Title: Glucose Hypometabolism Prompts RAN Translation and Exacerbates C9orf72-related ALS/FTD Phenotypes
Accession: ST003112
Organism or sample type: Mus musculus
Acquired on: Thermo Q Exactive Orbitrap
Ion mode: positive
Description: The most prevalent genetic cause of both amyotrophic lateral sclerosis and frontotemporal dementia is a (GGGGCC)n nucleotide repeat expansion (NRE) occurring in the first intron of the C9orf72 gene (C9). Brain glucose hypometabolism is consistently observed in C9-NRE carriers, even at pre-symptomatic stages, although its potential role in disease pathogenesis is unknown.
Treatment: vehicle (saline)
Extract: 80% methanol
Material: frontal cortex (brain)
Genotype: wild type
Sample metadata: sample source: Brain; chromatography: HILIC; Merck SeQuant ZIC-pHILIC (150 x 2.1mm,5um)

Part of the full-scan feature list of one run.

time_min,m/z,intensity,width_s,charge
8.83,216.160,3.1e4,38,-
8.83,187.180,2.6e4,39,-
8.83,123.078,2.6e4,8,-
8.83,431.248,2.5e4,8,-
8.83,217.105,2.4e4,29,-
8.85,224.063,3.4e5,10,-
8.85,248.112,9.2e4,16,-
8.85,107.049,4.0e4,19,-
8.85,127.061,3.5e4,47,-
8.85,172.132,3.2e4,41,-
8.85,188.127,2.8e4,32,-
8.85,117.074,2.5e4,25,-
8.85,119.060,2.5e4,43,-
8.85,240.037,2.3e4,10,-
8.87,224.112,2.8e5,15,-
8.87,352.122,7.0e4,10,-
8.87,227.113,6.8e4,13,-
8.87,123.091,6.4e4,44,-
8.87,140.037,5.6e4,10,-
8.87,201.038,5.5e4,11,-
8.87,112.039,4.7e4,17,-
8.87,312.991,3.8e4,10,-
8.87,118.081,2.9e4,9,-
8.87,139.055,2.7e4,8,-
8.87,198.123,2.3e4,36,-
8.89,112.999,3.2e5,9,-
8.89,231.000,2.3e5,10,-
8.89,100.075,2.0e5,41,-
8.89,154.026,1.4e5,9,-
8.89,121.039,1.1e5,10,-
8.89,171.089,7.1e4,14,-
8.89,135.055,3.6e4,36,-
8.89,272.026,3.3e4,8,-
8.89,417.028,3.1e4,6,-
8.89,157.133,2.9e4,38,-
8.89,286.995,2.9e4,8,-
8.89,178.107,2.8e4,14,-
8.91,209.018,2.3e5,9,-
8.91,184.071,9.6e4,10,-
8.91,163.082,6.3e4,11,-
